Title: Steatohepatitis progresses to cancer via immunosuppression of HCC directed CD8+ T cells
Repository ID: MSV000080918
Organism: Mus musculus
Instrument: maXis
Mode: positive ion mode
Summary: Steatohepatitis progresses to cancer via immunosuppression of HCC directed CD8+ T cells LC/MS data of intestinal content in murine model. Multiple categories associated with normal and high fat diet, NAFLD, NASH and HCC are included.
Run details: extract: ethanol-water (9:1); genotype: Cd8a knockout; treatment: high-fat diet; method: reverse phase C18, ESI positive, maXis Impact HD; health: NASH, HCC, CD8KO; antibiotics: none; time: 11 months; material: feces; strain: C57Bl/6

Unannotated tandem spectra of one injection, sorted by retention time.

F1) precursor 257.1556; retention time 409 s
81.070 = 9;
95.084 = 11;
109.100 = 11;
121.101 = 8;
137.054 = 8;
138.133 = 9;
148.070 = 7;
150.065 = 13;
168.085 = 12;
170.078 = 15;
177.088 = 8;
191.105 = 15;
197.103 = 7;
216.125 = 12;
225.136 = 62;
233.130 = 13;
234.142 = 100;
237.147 = 40;
239.153 = 8;
246.150 = 66;
251.101 = 12;
253.119 = 10

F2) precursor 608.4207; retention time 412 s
161.133 = 9;
229.201 = 6;
357.281 = 96;
358.284 = 28;
394.266 = 7;
395.228 = 13;
411.265 = 6;
412.284 = 10;
413.239 = 30;
421.279 = 9;
431.248 = 41;
432.254 = 6;
447.236 = 8;
449.260 = 46;
450.264 = 8;
451.268 = 10;
467.272 = 18;
468.275 = 6;
590.412 = 13;
599.917 = 9;
605.370 = 11;
608.422 = 100

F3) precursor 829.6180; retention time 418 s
159.119 = 5;
247.172 = 6;
299.260 = 42;
300.265 = 6;
307.265 = 17;
308.274 = 5;
337.255 = 8;
339.267 = 12;
355.262 = 11;
357.281 = 97;
358.283 = 20;
375.292 = 15;
383.297 = 27;
384.300 = 9;
401.307 = 30;
402.315 = 7;
419.315 = 26;
420.324 = 5;
422.269 = 5;
440.279 = 100;
441.282 = 12;
829.612 = 6

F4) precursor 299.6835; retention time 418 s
93.067 = 18;
109.104 = 9;
129.093 = 11;
173.128 = 8;
207.105 = 8;
210.138 = 7;
210.229 = 7;
211.148 = 11;
214.124 = 8;
220.129 = 7;
225.864 = 9;
238.139 = 10;
247.148 = 14;
252.270 = 12;
253.202 = 12;
256.156 = 8;
268.163 = 30;
274.164 = 21;
282.283 = 100;
283.008 = 7;
283.285 = 15;
290.167 = 16

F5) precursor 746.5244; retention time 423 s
103.078 = 12;
131.071 = 82;
159.121 = 7;
175.134 = 10;
184.074 = 15;
195.142 = 12;
213.125 = 12;
213.172 = 7;
233.179 = 7;
277.219 = 7;
279.234 = 7;
282.283 = 14;
300.290 = 9;
307.267 = 9;
379.274 = 7;
462.768 = 8;
679.454 = 16;
729.513 = 7;
730.501 = 10;
744.391 = 8;
744.471 = 12;
746.522 = 100

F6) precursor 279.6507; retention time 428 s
81.068 = 34;
123.114 = 41;
124.999 = 87;
143.074 = 35;
151.011 = 36;
162.950 = 40;
163.113 = 52;
171.033 = 32;
173.061 = 34;
184.078 = 100;
191.112 = 34;
192.957 = 33;
198.973 = 42;
240.100 = 85;
245.239 = 33;
252.266 = 41;
261.115 = 48;
261.150 = 42;
262.254 = 37;
265.262 = 33;
267.163 = 35;
271.145 = 35

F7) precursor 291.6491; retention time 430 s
81.073 = 36;
93.067 = 31;
97.098 = 48;
105.047 = 34;
119.086 = 35;
125.004 = 32;
133.100 = 35;
151.112 = 54;
157.112 = 36;
172.956 = 51;
180.958 = 41;
184.075 = 100;
191.153 = 30;
197.054 = 30;
209.081 = 30;
210.079 = 31;
240.103 = 78;
254.132 = 33;
264.069 = 33;
269.117 = 33;
275.128 = 52;
281.113 = 46

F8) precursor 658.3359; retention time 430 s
122.064 = 22;
133.101 = 12;
140.070 = 22;
155.085 = 12;
158.082 = 25;
176.094 = 16;
220.035 = 30;
262.127 = 12;
282.276 = 13;
294.075 = 13;
313.272 = 15;
385.273 = 49;
386.279 = 12;
586.296 = 12;
604.303 = 64;
605.303 = 16;
622.326 = 18;
655.316 = 21;
655.388 = 26;
656.332 = 24;
656.437 = 22;
658.335 = 100

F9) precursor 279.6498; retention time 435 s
79.053 = 9;
81.069 = 7;
104.107 = 41;
109.102 = 13;
116.104 = 13;
118.921 = 28;
124.999 = 14;
136.931 = 14;
146.986 = 7;
147.045 = 11;
154.939 = 12;
169.049 = 8;
172.953 = 8;
180.959 = 22;
181.073 = 8;
184.076 = 100;
192.956 = 10;
198.970 = 12;
216.981 = 32;
244.028 = 12;
271.153 = 13;
273.017 = 10

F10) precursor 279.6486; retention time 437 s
95.084 = 21;
104.110 = 52;
106.119 = 25;
109.105 = 36;
118.919 = 41;
127.111 = 21;
136.931 = 100;
139.031 = 24;
158.043 = 24;
167.045 = 45;
172.953 = 46;
184.076 = 53;
185.078 = 21;
198.975 = 35;
203.073 = 21;
210.972 = 38;
216.981 = 45;
235.148 = 23;
240.101 = 26;
242.138 = 21;
242.872 = 53;
260.212 = 23

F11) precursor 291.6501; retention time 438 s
104.106 = 84;
118.921 = 21;
136.937 = 20;
147.081 = 20;
149.013 = 25;
154.943 = 36;
162.953 = 26;
167.047 = 31;
175.153 = 20;
180.958 = 23;
181.025 = 25;
184.077 = 100;
185.074 = 21;
198.970 = 35;
210.965 = 27;
228.982 = 52;
236.983 = 21;
240.097 = 84;
241.110 = 26;
241.146 = 19;
271.133 = 20;
273.186 = 23

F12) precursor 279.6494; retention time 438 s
81.069 = 40;
95.083 = 41;
104.112 = 54;
109.104 = 42;
123.116 = 37;
131.004 = 71;
133.035 = 63;
135.003 = 48;
136.932 = 69;
149.000 = 42;
149.014 = 33;
178.053 = 39;
184.077 = 88;
188.922 = 33;
198.969 = 33;
210.968 = 100;
214.981 = 55;
228.981 = 71;
241.112 = 35;
245.001 = 33;
256.092 = 39;
273.012 = 34

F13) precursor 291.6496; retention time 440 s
95.040 = 30;
104.107 = 100;
118.076 = 34;
118.922 = 59;
129.072 = 30;
136.926 = 42;
156.067 = 44;
177.131 = 33;
184.072 = 82;
216.977 = 69;
228.979 = 44;
240.022 = 52;
240.103 = 78;
252.748 = 33;
253.116 = 39;
257.214 = 44;
258.049 = 32;
261.138 = 43;
267.287 = 48;
273.194 = 51;
275.203 = 97;
277.140 = 43

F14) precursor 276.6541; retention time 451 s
95.082 = 100;
111.049 = 68;
123.118 = 57;
136.937 = 45;
148.086 = 42;
149.094 = 42;
149.142 = 55;
165.030 = 58;
170.913 = 32;
176.055 = 43;
180.034 = 49;
183.000 = 45;
184.077 = 43;
188.926 = 60;
202.067 = 38;
213.958 = 43;
224.107 = 64;
228.982 = 55;
231.220 = 43;
240.959 = 79;
241.151 = 49;
268.816 = 62

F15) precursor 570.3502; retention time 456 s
104.108 = 18;
122.061 = 23;
125.003 = 7;
140.073 = 5;
146.984 = 5;
158.081 = 26;
176.093 = 21;
184.076 = 83;
185.080 = 4;
220.040 = 14;
261.149 = 4;
276.065 = 8;
438.293 = 6;
496.341 = 8;
509.270 = 21;
510.268 = 10;
516.311 = 48;
517.313 = 12;
534.322 = 8;
552.337 = 6;
568.339 = 67;
570.350 = 100

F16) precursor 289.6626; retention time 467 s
95.084 = 32;
104.102 = 19;
109.105 = 19;
121.014 = 21;
121.105 = 46;
136.936 = 43;
149.135 = 19;
154.167 = 21;
161.133 = 22;
162.926 = 24;
167.045 = 23;
177.980 = 24;
181.052 = 22;
188.924 = 28;
189.107 = 24;
198.973 = 30;
240.099 = 100;
241.106 = 22;
243.134 = 28;
252.932 = 21;
256.008 = 32;
282.150 = 20

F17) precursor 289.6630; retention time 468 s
81.070 = 28;
109.065 = 27;
109.100 = 29;
122.096 = 25;
137.114 = 30;
150.138 = 27;
154.943 = 39;
162.087 = 26;
165.031 = 32;
167.047 = 29;
172.952 = 28;
181.026 = 31;
184.078 = 59;
196.931 = 35;
198.968 = 46;
216.980 = 30;
235.102 = 28;
240.105 = 35;
256.007 = 100;
267.154 = 36;
270.967 = 37;
280.165 = 26

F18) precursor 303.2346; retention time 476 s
79.053 = 15;
81.068 = 8;
91.054 = 18;
105.072 = 22;
109.102 = 8;
119.085 = 19;
129.070 = 17;
131.087 = 13;
133.102 = 14;
145.105 = 11;
149.101 = 9;
175.150 = 8;
184.072 = 10;
187.113 = 11;
189.162 = 11;
201.168 = 18;
219.144 = 10;
257.234 = 8;
281.156 = 10;
285.221 = 12;
290.166 = 19;
303.236 = 100

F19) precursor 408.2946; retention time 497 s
81.065 = 16;
95.085 = 36;
99.076 = 11;
107.087 = 23;
109.102 = 21;
121.100 = 23;
131.085 = 13;
136.044 = 100;
136.132 = 15;
149.136 = 13;
161.135 = 20;
163.153 = 14;
191.186 = 31;
273.264 = 20;
291.185 = 15;
309.165 = 15;
331.085 = 11;
375.294 = 18;
385.725 = 11;
390.260 = 12;
392.343 = 11;
408.290 = 69

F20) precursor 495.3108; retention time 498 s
95.085 = 17;
98.985 = 21;
104.107 = 22;
109.097 = 10;
125.002 = 9;
143.088 = 9;
155.012 = 100;
157.105 = 7;
173.022 = 40;
184.074 = 45;
229.050 = 66;
247.056 = 13;
277.220 = 7;
327.289 = 33;
333.280 = 9;
353.311 = 12;
461.329 = 10;
463.350 = 9;
476.342 = 7;
484.308 = 8;
493.394 = 9;
495.310 = 74

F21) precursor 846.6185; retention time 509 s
104.108 = 15;
146.982 = 3;
184.076 = 7;
341.307 = 8;
342.315 = 2;
487.281 = 44;
488.284 = 8;
546.353 = 100;
547.357 = 30;
548.361 = 4;
808.001 = 2

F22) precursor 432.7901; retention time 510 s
129.073 = 5;
134.027 = 12;
154.944 = 6;
167.091 = 7;
184.074 = 14;
192.068 = 6;
240.037 = 5;
240.101 = 12;
241.112 = 6;
277.222 = 5;
281.738 = 5;
285.177 = 7;
303.187 = 18;
359.250 = 6;
366.299 = 12;
381.276 = 6;
399.294 = 7;
417.294 = 6;
430.300 = 7;
430.400 = 7;
431.280 = 19;
432.789 = 100

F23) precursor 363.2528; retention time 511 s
86.098 = 1;
116.044 = 1;
123.117 = 2;
131.087 = 1;
133.093 = 1;
161.092 = 1;
165.127 = 1;
223.125 = 2;
227.131 = 1;
227.181 = 1;
235.140 = 1;
257.224 = 1;
278.222 = 1;
282.173 = 2;
299.241 = 1;
327.239 = 1;
329.274 = 1;
336.116 = 1;
345.284 = 2;
361.240 = 2;
361.352 = 1;
363.252 = 100

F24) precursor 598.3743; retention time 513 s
86.058 = 11;
122.062 = 84;
130.062 = 11;
140.069 = 13;
158.083 = 59;
159.081 = 12;
176.095 = 51;
184.077 = 32;
220.038 = 56;
275.207 = 14;
276.067 = 22;
283.265 = 16;
458.300 = 12;
466.327 = 17;
524.384 = 14;
544.344 = 60;
545.341 = 40;
546.343 = 21;
562.347 = 25;
595.394 = 15;
595.437 = 13;
598.373 = 100

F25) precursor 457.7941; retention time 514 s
97.056 = 4;
115.038 = 6;
118.086 = 6;
158.040 = 5;
193.160 = 5;
203.190 = 6;
213.166 = 4;
216.197 = 5;
223.168 = 5;
228.980 = 7;
239.185 = 5;
240.108 = 5;
278.188 = 4;
291.173 = 4;
314.072 = 6;
335.193 = 14;
420.315 = 4;
438.337 = 5;
440.357 = 5;
455.281 = 12;
455.336 = 100;
457.794 = 61

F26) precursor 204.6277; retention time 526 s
93.068 = 6;
98.975 = 13;
121.100 = 14;
122.105 = 6;
131.002 = 48;
135.092 = 6;
149.014 = 31;
149.133 = 11;
149.996 = 6;
150.098 = 6;
153.009 = 6;
161.140 = 6;
166.995 = 6;
167.024 = 44;
175.081 = 5;
177.171 = 6;
184.116 = 12;
186.121 = 7;
193.119 = 100;
194.103 = 9;
202.099 = 5;
202.126 = 12

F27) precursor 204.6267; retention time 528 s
91.055 = 6;
95.086 = 8;
123.117 = 11;
127.115 = 6;
131.002 = 29;
132.007 = 6;
134.993 = 5;
139.110 = 4;
139.135 = 6;
147.120 = 5;
149.014 = 64;
149.132 = 5;
151.019 = 8;
167.024 = 23;
177.169 = 5;
178.089 = 7;
184.116 = 11;
185.035 = 5;
190.110 = 5;
193.118 = 100;
194.112 = 5;
202.127 = 17

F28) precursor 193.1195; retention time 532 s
81.066 = 27;
101.097 = 25;
120.082 = 20;
124.037 = 28;
131.005 = 28;
135.045 = 94;
136.124 = 29;
149.012 = 100;
167.023 = 28;
184.113 = 33;
193.119 = 83

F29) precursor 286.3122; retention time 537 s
83.049 = 11;
83.085 = 7;
85.101 = 11;
111.117 = 6;
155.082 = 10;
167.024 = 7;
169.197 = 10;
254.150 = 11;
259.190 = 5;
260.192 = 12;
269.249 = 14;
284.331 = 7;
286.313 = 100

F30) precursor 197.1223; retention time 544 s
77.032 = 10;
83.085 = 13;
91.053 = 14;
94.055 = 14;
97.065 = 14;
98.977 = 12;
105.069 = 11;
109.102 = 28;
121.107 = 11;
123.114 = 10;
131.003 = 60;
134.997 = 10;
137.105 = 20;
137.133 = 10;
138.135 = 10;
149.011 = 100;
150.018 = 10;
167.022 = 57;
169.088 = 12;
185.035 = 22;
190.163 = 12;
197.122 = 43
